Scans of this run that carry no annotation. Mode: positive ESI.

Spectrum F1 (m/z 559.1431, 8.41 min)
idx	Peak m/z	norm. int.
1	225.0403	100

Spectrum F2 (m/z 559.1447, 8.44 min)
idx	Peak m/z	norm. int.
1	357.0653	100
2	301.0558	97
3	223.0647	89

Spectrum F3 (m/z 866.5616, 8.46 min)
idx	Peak m/z	norm. int.
1	808.5840	100
2	809.5871	45
3	806.5646	36
4	749.5083	28
5	810.5900	23
6	807.5710	22
7	625.5197	18
8	146.9813	17
9	750.5078	13
10	86.0945	12
11	807.6207	12
12	603.5369	11
13	747.5064	9
14	623.5016	9

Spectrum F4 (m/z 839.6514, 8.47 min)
idx	Peak m/z	norm. int.
1	184.0720	100
2	185.0756	16
3	836.6088	13
4	780.5517	6
5	835.5989	6
6	837.6055	6
7	652.5978	5
8	836.6732	5
9	186.0812	4
10	839.6511	4
11	777.6002	4
12	653.6110	3
13	146.9805	3
14	776.5840	3

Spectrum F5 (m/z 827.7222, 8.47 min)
idx	Peak m/z	norm. int.
1	184.0718	100
2	185.0745	15
3	773.5133	11
4	774.5804	8
5	824.6648	7
6	86.0969	5
7	808.5749	4
8	709.4675	3
9	647.4965	3
10	765.5938	3
11	823.6543	3
12	528.3226	3
13	824.5421	3
14	807.6266	3

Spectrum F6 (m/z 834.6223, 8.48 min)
idx	Peak m/z	norm. int.
1	184.0719	100
2	185.0759	6
3	774.5807	3
4	146.9814	3
5	832.5866	2
6	86.0962	2

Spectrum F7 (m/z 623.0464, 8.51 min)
idx	Peak m/z	norm. int.
1	540.0045	100
2	558.0131	33
3	477.9878	25
4	393.9715	18
5	541.0037	16
6	475.9915	12
7	455.9832	10
8	413.9710	9
9	331.9532	8
10	351.9583	7
11	457.9804	7
12	290.9216	6
13	415.9719	6
14	186.9613	6

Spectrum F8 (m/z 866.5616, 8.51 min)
idx	Peak m/z	norm. int.
1	808.5812	100
2	809.5891	50
3	806.5687	27
4	749.5082	21
5	810.5953	18
6	807.5718	15
7	747.4949	12
8	750.5244	11
9	604.5364	10
10	146.9804	8
11	625.5388	7
12	623.4976	6
13	184.0706	6
14	753.5820	5

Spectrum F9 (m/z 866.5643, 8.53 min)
idx	Peak m/z	norm. int.
1	808.5853	100
2	806.5714	41
3	809.5885	41
4	749.5128	24
5	810.5886	23
6	747.4863	16
7	807.5726	15
8	604.5290	9
9	807.6561	9
10	605.5529	9
11	626.5195	9
12	750.5292	9
13	863.5400	8
14	625.5137	7

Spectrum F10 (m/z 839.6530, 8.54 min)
idx	Peak m/z	norm. int.
1	184.0720	100
2	185.0755	14
3	836.6148	11
4	835.6077	8
5	782.5549	3
6	837.6908	3
7	781.5625	3
8	837.6100	3
9	652.5953	3
10	776.5886	3
11	577.5161	3
12	777.5970	3
13	780.5572	2

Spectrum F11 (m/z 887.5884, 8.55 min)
idx	Peak m/z	norm. int.
1	627.5360	100
2	628.5385	47
3	341.3042	22
4	629.5437	14
5	630.5583	8
6	808.6089	7
7	269.2235	7
8	342.3124	6
9	832.5729	4
10	267.2760	3
11	149.1338	3
12	833.6519	3
13	287.9944	3
14	887.5970	3

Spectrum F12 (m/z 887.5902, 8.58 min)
idx	Peak m/z	norm. int.
1	627.5369	100
2	628.5351	50
3	629.5480	21
4	341.3036	19
5	630.5526	7
6	342.3063	7
7	753.5942	6
8	267.2627	5
9	806.5773	4
10	119.0819	4
11	123.1140	3
12	808.5870	3
13	834.6418	3
14	395.3146	3

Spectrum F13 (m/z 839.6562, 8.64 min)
idx	Peak m/z	norm. int.
1	184.0718	100
2	835.6046	15
3	185.0752	11
4	836.6085	8
5	186.0745	3
6	837.6230	3
7	776.6037	2
8	146.9807	2

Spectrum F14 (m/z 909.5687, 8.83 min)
idx	Peak m/z	norm. int.
1	283.0189	100
2	909.5551	52
3	305.9797	28
4	649.5211	19
5	628.5316	14
6	790.5740	11
7	284.0282	10
8	341.3013	9
9	629.5419	9
10	650.5344	8
11	749.5209	8
12	782.5640	7
13	667.5399	7
14	184.0681	5

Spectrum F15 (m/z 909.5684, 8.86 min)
idx	Peak m/z	norm. int.
1	283.0182	100
2	649.5166	24
3	305.9782	18
4	627.5333	14
5	650.5203	10
6	284.0231	10
7	856.5989	8
8	628.5406	8
9	790.5883	7
10	809.5931	6
11	306.9820	6
12	626.2733	5
13	731.4948	5
14	629.5496	5

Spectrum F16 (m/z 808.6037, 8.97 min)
idx	Peak m/z	norm. int.
1	184.0721	100
2	146.9809	10
3	625.5170	9
4	749.5112	9
5	750.5136	5
6	185.0753	4
7	86.0958	4
8	626.5189	3
9	603.5369	3
10	806.5719	2

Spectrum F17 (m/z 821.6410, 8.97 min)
idx	Peak m/z	norm. int.
1	184.0712	100
2	818.5980	73
3	817.5924	72
4	819.6059	29
5	764.5698	16
6	817.6940	13
7	759.5258	10
8	765.5603	7
9	808.5894	7
10	818.7122	6
11	758.5212	6
12	810.6483	6
13	760.5241	6
14	805.6292	5

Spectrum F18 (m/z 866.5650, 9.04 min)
idx	Peak m/z	norm. int.
1	808.5818	100
2	809.5928	44
3	750.5294	22
4	749.5129	22
5	184.0723	19
6	810.5892	18
7	806.5677	13
8	146.9782	11
9	604.5430	10
10	86.0953	9
11	864.4802	8
12	807.6519	7
13	625.5051	6
14	185.0760	5

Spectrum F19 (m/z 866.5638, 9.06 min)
idx	Peak m/z	norm. int.
1	808.5823	100
2	809.5861	66
3	749.5063	33
4	806.5672	20
5	810.5866	18
6	750.5123	17
7	184.0705	16
8	811.5856	16
9	794.5733	13
10	605.5492	13
11	751.5137	11
12	747.4925	11
13	603.5435	10
14	625.5225	10

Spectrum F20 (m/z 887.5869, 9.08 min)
idx	Peak m/z	norm. int.
1	627.5354	100
2	628.5388	44
3	341.3043	30
4	629.5499	15
5	630.5516	10
6	283.0197	7
7	816.5845	7
8	817.5939	6
9	832.5895	6
10	834.6009	6
11	203.1757	5
12	342.3100	5
13	267.2662	4
14	269.2283	4

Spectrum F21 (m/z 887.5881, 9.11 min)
idx	Peak m/z	norm. int.
1	627.5347	100
2	628.5410	45
3	341.3042	35
4	629.5485	25
5	283.0139	10
6	630.5526	6
7	816.6004	6
8	342.3065	6
9	808.5903	6
10	305.9911	5
11	885.5327	5
12	203.1769	5
13	832.5793	4
14	603.5411	4

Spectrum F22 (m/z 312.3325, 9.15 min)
idx	Peak m/z	norm. int.
1	102.0896	100
2	88.0753	84
3	95.0846	82
4	116.1039	42
5	144.1375	35
6	67.0515	34
7	97.1004	32
8	71.0865	28
9	135.1156	28

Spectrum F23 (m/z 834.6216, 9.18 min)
idx	Peak m/z	norm. int.
1	184.0720	100
2	832.5832	16
3	773.5130	10
4	649.5154	8
5	185.0753	6
6	650.5159	6
7	774.5095	6
8	146.9803	5
9	774.5794	4
10	776.5950	4
11	775.5145	3
12	577.5148	3
13	778.6103	2
14	627.5320	2

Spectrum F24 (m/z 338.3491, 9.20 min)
idx	Peak m/z	norm. int.
1	83.0845	100
2	97.1002	77
3	69.0694	73
4	95.0843	69
5	93.0687	55
6	107.0845	53
7	135.1153	51
8	81.0692	51
9	121.1002	48
10	97.0639	47
11	100.0748	47
12	109.1002	37
13	79.0534	35
14	114.0910	32

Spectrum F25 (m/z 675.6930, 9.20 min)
idx	Peak m/z	norm. int.
1	338.3407	100
2	321.3138	28
3	339.3438	26
4	303.3036	17
5	322.3178	7
6	135.1151	6
7	97.0998	5
8	111.1154	5
9	114.0904	4
10	163.1465	4
11	198.1857	4
12	109.0996	4
13	123.1162	4
14	149.1313	3

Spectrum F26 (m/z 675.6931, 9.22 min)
idx	Peak m/z	norm. int.
1	338.3401	100
2	321.3133	27
3	339.3434	26
4	303.3032	14
5	97.0998	6
6	135.1157	5
7	322.3174	4
8	142.1214	4
9	254.2458	4
10	111.1153	3
11	109.0993	3
12	149.1307	3
13	83.0845	3
14	114.0907	3

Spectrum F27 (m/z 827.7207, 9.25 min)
idx	Peak m/z	norm. int.
1	184.0713	100
2	773.5077	56
3	649.5145	49
4	146.9792	21
5	774.5191	12
6	650.5187	11
7	627.5365	9
8	86.0960	8
9	764.5986	7
10	824.6380	7
11	185.0779	6
12	825.6539	5
13	823.6683	5
14	825.5948	4

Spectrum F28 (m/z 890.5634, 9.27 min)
idx	Peak m/z	norm. int.
1	627.5326	100
2	832.5837	81
3	628.5392	76
4	833.5888	68
5	341.3056	43
6	629.5401	23
7	773.5125	18
8	342.3121	16
9	774.5182	14
10	834.5812	13
11	649.5231	12
12	203.1793	10
13	283.0163	9
14	837.6720	8

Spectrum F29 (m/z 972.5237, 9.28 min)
idx	Peak m/z	norm. int.
1	832.5856	100
2	833.5906	39
3	808.5800	31
4	809.5845	12
5	834.5875	11
6	184.0723	10
7	774.5137	9
8	810.6003	9
9	835.6686	8
10	774.5791	8
11	773.5007	7
12	834.6559	6
13	626.5168	6
14	811.6160	5

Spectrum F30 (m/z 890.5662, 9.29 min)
idx	Peak m/z	norm. int.
1	627.5361	100
2	832.5825	90
3	628.5434	54
4	833.5876	46
5	773.5106	31
6	629.5441	29
7	341.3073	23
8	834.5919	18
9	649.5179	15
10	774.5197	14
11	283.0186	10
12	630.5421	9
13	342.3105	9
14	775.5287	8

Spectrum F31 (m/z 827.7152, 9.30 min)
idx	Peak m/z	norm. int.
1	649.5194	100
2	184.0726	91
3	773.5117	81
4	146.9806	27
5	774.5203	18
6	650.5253	13
7	627.5387	13
8	185.0790	6
9	824.6514	6
10	86.0943	5
11	764.5869	5
12	502.3328	4
13	823.6644	4
14	765.5914	4

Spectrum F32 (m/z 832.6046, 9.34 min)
idx	Peak m/z	norm. int.
1	649.5165	100
2	184.0722	82
3	773.5091	79
4	650.5206	43
5	774.5114	42
6	146.9808	32
7	86.0956	18
8	627.5353	12
9	775.5185	11
10	651.5252	11
11	776.5918	4
12	341.3057	4
13	628.5398	4
14	185.0757	4

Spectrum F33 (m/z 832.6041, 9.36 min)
idx	Peak m/z	norm. int.
1	649.5159	100
2	773.5102	90
3	184.0723	71
4	774.5140	41
5	146.9809	39
6	650.5211	35
7	86.0957	16
8	651.5307	14
9	775.5167	11
10	627.5285	11
11	776.5961	5
12	341.3081	4
13	628.5347	4
14	778.6071	2

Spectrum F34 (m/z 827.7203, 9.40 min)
idx	Peak m/z	norm. int.
1	773.5134	100
2	649.5171	87
3	184.0723	73
4	650.5210	27
5	146.9809	27
6	774.5198	24
7	86.0953	11
8	627.5354	9
9	185.0768	6
10	628.5378	6
11	824.6382	4
12	506.3632	3
13	71.0732	3
14	526.3265	3

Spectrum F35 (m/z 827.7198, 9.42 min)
idx	Peak m/z	norm. int.
1	649.5175	100
2	773.5104	85
3	184.0728	71
4	774.5128	30
5	146.9806	29
6	650.5221	22
7	86.0960	13
8	627.5417	13
9	185.0724	5
10	764.6053	5
11	341.3075	5
12	824.6476	4
13	526.3389	4
14	772.5648	4

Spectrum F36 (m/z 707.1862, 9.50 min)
idx	Peak m/z	norm. int.
1	184.0722	100
2	223.0624	67
3	431.0824	58
4	357.0666	49
5	281.0590	43
6	355.0696	36
7	356.0761	35
8	266.9983	33
9	299.0653	32
10	297.0850	30
11	361.0242	29
12	343.0089	23
13	365.1989	23
14	298.0794	20

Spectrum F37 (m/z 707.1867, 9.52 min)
idx	Peak m/z	norm. int.
1	184.0717	100
2	355.0688	61
3	361.0210	44
4	223.0634	40
5	225.0559	37
6	300.0610	35
7	357.0653	32
8	286.0102	24
9	371.0984	20
10	265.1016	20
11	185.0695	18
12	356.0732	18
13	359.0655	18
14	301.0525	17

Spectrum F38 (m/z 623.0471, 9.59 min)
idx	Peak m/z	norm. int.
1	540.0048	100
2	477.9915	29
3	558.0114	27
4	393.9695	26
5	455.9903	18
6	475.9959	12
7	415.9711	8
8	351.9601	7
9	289.9409	7
10	541.0129	7
11	331.9502	7
12	457.9842	6
13	413.9748	6

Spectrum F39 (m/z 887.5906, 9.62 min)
idx	Peak m/z	norm. int.
1	832.5854	100
2	833.5873	45
3	627.5377	42
4	773.5059	21
5	649.5167	18
6	629.5410	17
7	628.5424	17
8	283.0174	15
9	774.5137	9
10	341.3020	9
11	834.6033	7
12	775.5209	7
13	269.2226	6
14	883.4871	6

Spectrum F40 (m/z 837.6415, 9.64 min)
idx	Peak m/z	norm. int.
1	184.0723	100
2	834.5922	30
3	833.5881	29
4	774.5078	27
5	650.5216	21
6	146.9810	20
7	775.5187	16
8	835.5949	15
9	651.5250	13
10	835.6696	10
11	776.5925	9
12	185.0744	8
13	778.5967	6
14	776.5322	5

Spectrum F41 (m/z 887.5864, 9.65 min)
idx	Peak m/z	norm. int.
1	832.5851	100
2	627.5366	63
3	833.5897	35
4	773.5119	27
5	628.5383	24
6	341.3006	16
7	629.5427	13
8	283.0201	13
9	775.5156	12
10	834.6011	11
11	305.9812	10
12	649.5320	8
13	283.9969	6
14	650.5258	6

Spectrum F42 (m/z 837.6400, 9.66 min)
idx	Peak m/z	norm. int.
1	184.0715	100
2	833.5867	32
3	834.5941	28
4	650.5226	20
5	774.5165	19
6	775.5195	15
7	835.6035	14
8	651.5259	14
9	146.9794	12
10	835.6677	10
11	86.0944	7
12	649.5196	7
13	776.5930	6
14	185.0740	5

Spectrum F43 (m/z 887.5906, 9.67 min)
idx	Peak m/z	norm. int.
1	832.5845	100
2	773.5049	43
3	627.5359	42
4	833.5991	37
5	628.5380	26
6	283.0158	18
7	341.3016	15
8	774.5117	14
9	834.5938	12
10	884.5002	7
11	835.6066	7
12	769.5753	6
13	883.5092	6
14	184.0740	6

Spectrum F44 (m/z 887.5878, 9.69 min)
idx	Peak m/z	norm. int.
1	832.5829	100
2	627.5366	63
3	628.5389	26
4	833.5788	25
5	773.5157	22
6	283.0168	22
7	306.9789	19
8	305.9794	15
9	629.5533	13
10	883.4990	13
11	630.5646	12
12	649.5189	11
13	884.5114	10
14	885.5526	9

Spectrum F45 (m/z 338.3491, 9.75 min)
idx	Peak m/z	norm. int.
1	83.0845	100
2	69.0689	67
3	135.1161	58
4	100.0747	56
5	97.0993	49
6	93.0691	47
7	121.1010	46
8	97.0635	45
9	86.0599	44
10	107.0849	36
11	81.0686	36
12	102.0898	32
13	111.1152	31
14	95.0851	30

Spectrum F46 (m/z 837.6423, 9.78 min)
idx	Peak m/z	norm. int.
1	184.0719	100
2	834.5938	22
3	833.5854	17
4	774.5129	10
5	651.5246	10
6	650.5196	9
7	775.5228	9
8	146.9803	8
9	835.5976	8
10	776.5936	8
11	782.5709	7
12	835.6727	7
13	185.0739	5
14	776.5231	5

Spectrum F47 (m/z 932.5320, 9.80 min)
idx	Peak m/z	norm. int.
1	305.9783	100
2	184.0728	26
3	306.9771	16
4	630.2838	15
5	761.5744	13
6	782.5579	13
7	760.5888	12
8	303.9910	8
9	930.5150	7
10	631.2934	7
11	762.5949	6
12	488.0817	6
13	723.5109	6
14	206.0547	5

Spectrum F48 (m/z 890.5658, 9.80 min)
idx	Peak m/z	norm. int.
1	832.5878	100
2	833.5892	45
3	628.5469	32
4	627.5291	31
5	773.5201	23
6	649.5064	15
7	774.5199	12
8	834.5833	12
9	341.3028	11
10	629.5516	11
11	835.6558	11
12	284.0029	10
13	775.5374	10
14	283.0231	8

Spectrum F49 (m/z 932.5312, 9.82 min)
idx	Peak m/z	norm. int.
1	305.9796	100
2	184.0717	43
3	306.9832	23
4	782.5719	19
5	761.5845	16
6	760.5936	16
7	630.2761	9
8	783.5883	8
9	307.9800	8
10	104.1019	7
11	832.5782	7
12	627.5294	7
13	631.2845	6
14	630.3134	6

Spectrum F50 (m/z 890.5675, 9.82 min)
idx	Peak m/z	norm. int.
1	832.5879	100
2	627.5327	50
3	833.5844	34
4	834.5936	34
5	629.5427	18
6	773.5069	18
7	649.5168	16
8	628.5294	15
9	835.6018	12
10	774.5237	12
11	341.3056	11
12	283.0188	11
13	283.9992	7
14	838.6898	7

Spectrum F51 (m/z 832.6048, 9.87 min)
idx	Peak m/z	norm. int.
1	184.0717	100
2	773.5085	71
3	649.5162	68
4	774.5123	24
5	650.5201	22
6	146.9799	17
7	651.5319	13
8	86.0955	11
9	775.5209	9
10	185.0746	7
11	627.5322	6
12	776.5246	5
13	652.6098	4
14	776.5919	4

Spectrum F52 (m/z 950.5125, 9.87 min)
idx	Peak m/z	norm. int.
1	782.5670	100
2	783.5684	43
3	832.5854	30
4	723.4867	16
5	833.5909	15
6	184.0708	13
7	808.5927	12
8	724.5074	12
9	809.5797	11
10	784.5940	9
11	834.6200	9
12	780.5518	8
13	834.5931	6
14	305.9753	6

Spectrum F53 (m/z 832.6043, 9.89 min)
idx	Peak m/z	norm. int.
1	184.0719	100
2	649.5189	54
3	773.5058	50
4	774.5184	22
5	650.5206	21
6	146.9803	15
7	651.5293	12
8	86.0956	9
9	775.5209	9
10	776.5955	8
11	627.5342	6
12	185.0754	4
13	776.5212	4
14	652.5996	4

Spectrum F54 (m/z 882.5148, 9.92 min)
idx	Peak m/z	norm. int.
1	305.9795	100
2	306.9796	19
3	184.0720	17
4	880.5172	9
5	879.7044	6
6	303.9864	6
7	627.5534	6
8	879.5582	6
9	628.5533	6
10	551.4604	5
11	283.0190	5
12	577.5253	5

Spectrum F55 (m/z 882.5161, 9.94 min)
idx	Peak m/z	norm. int.
1	305.9813	100
2	306.9803	15
3	184.0714	12
4	880.5444	7
5	283.0199	7
6	577.5170	7
7	303.9828	7
8	104.1059	6
9	597.4824	5
10	159.1133	5
11	627.5442	5
12	285.0084	4
13	383.1865	4
14	766.5795	4

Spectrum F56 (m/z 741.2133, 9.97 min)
idx	Peak m/z	norm. int.
1	184.0719	100
2	299.0612	19
3	281.0492	13
4	415.0317	8
5	359.0274	5
6	341.0127	5
7	355.0680	4
8	147.0636	4
9	282.0496	4
10	91.0568	4
11	239.0931	4
12	300.0610	4
13	149.0437	3
14	344.9796	3

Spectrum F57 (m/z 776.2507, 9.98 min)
idx	Peak m/z	norm. int.
1	184.0717	100
2	355.0703	58
3	371.0986	33
4	356.0709	26
5	223.0621	23
6	299.0614	18
7	372.0967	15
8	281.0491	13
9	357.0666	13
10	297.0793	13
11	359.0274	12
12	341.0217	12
13	445.1209	12
14	185.0782	11

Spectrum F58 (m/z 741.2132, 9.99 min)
idx	Peak m/z	norm. int.
1	184.0717	100
2	281.0491	16
3	299.0603	13
4	341.0179	10
5	359.0301	10
6	415.0382	8
7	355.0735	8
8	149.0426	6
9	225.0383	5
10	300.0588	5
11	504.1094	5
12	283.0430	4
13	147.0643	4
14	342.0177	4

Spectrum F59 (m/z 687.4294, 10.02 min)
idx	Peak m/z	norm. int.
1	685.4307	100
2	652.1237	44
3	395.1727	39
4	685.5443	37

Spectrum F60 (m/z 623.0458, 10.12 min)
idx	Peak m/z	norm. int.
1	540.0052	100
2	475.9950	30
3	477.9893	29
4	558.0203	26
5	455.9847	19
6	393.9721	14
7	413.9789	11
8	541.0151	10
9	331.9565	8
10	415.9717	7
11	333.9475	7
12	395.9684	5

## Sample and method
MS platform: maXis
Run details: run type: blank
Title: IBD 200 Human Fecal and Serum Samples 020520
MassIVE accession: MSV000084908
